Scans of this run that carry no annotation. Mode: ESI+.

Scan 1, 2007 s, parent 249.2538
| mz | int |
| :-: | :-: |
| 118.129 | 0.29 |
| 132.121 | 1.00 |
| 189.179 | 0.02 |
| 191.032 | 0.01 |
| 203.190 | 0.01 |
| 207.101 | 0.02 |
| 213.165 | 0.01 |
| 231.122 | 0.11 |
| 232.089 | 0.01 |

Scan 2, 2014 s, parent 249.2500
| mz | int |
| :-: | :-: |
| 118.092 | 0.26 |
| 132.128 | 1.00 |
| 189.141 | 0.02 |
| 191.190 | 0.01 |
| 203.129 | 0.01 |
| 207.163 | 0.02 |
| 221.075 | 0.02 |
| 231.131 | 0.11 |

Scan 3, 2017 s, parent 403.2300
| mz | int |
| :-: | :-: |
| 273.194 | 0.03 |
| 283.267 | 1.00 |
| 284.233 | 0.29 |
| 328.205 | 0.02 |
| 329.143 | 0.32 |
| 343.047 | 0.05 |
| 345.174 | 0.04 |
| 357.269 | 0.02 |
| 359.083 | 0.02 |
| 361.200 | 0.04 |
| 367.185 | 0.02 |
| 384.268 | 0.05 |
| 385.290 | 0.17 |
| 386.200 | 0.04 |

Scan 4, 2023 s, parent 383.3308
| mz | int |
| :-: | :-: |
| 123.070 | 0.09 |
| 137.049 | 0.07 |
| 157.121 | 0.12 |
| 239.235 | 0.07 |
| 253.183 | 0.16 |
| 295.165 | 0.15 |
| 301.202 | 0.10 |
| 323.154 | 0.26 |
| 325.137 | 0.09 |
| 327.069 | 0.26 |
| 341.091 | 0.06 |
| 347.184 | 0.08 |
| 355.278 | 0.07 |
| 365.271 | 1.00 |

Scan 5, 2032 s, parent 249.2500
| mz | int |
| :-: | :-: |
| 118.104 | 0.25 |
| 132.085 | 1.00 |
| 189.056 | 0.02 |
| 191.141 | 0.01 |
| 205.119 | 0.01 |
| 207.071 | 0.02 |
| 221.246 | 0.01 |
| 231.109 | 0.11 |
| 232.030 | 0.01 |

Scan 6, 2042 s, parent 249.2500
| mz | int |
| :-: | :-: |
| 118.122 | 0.29 |
| 132.111 | 1.00 |
| 189.229 | 0.02 |
| 191.184 | 0.01 |
| 203.241 | 0.02 |
| 205.129 | 0.02 |
| 207.146 | 0.01 |
| 231.127 | 0.11 |

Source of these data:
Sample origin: Homo sapiens
Acquired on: LTQ Velos ETD
Preparation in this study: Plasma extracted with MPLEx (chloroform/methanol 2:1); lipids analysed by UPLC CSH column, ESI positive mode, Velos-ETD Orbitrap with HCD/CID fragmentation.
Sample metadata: method: LC-MS/MS lipidomics, positive mode; material: blood plasma
Study: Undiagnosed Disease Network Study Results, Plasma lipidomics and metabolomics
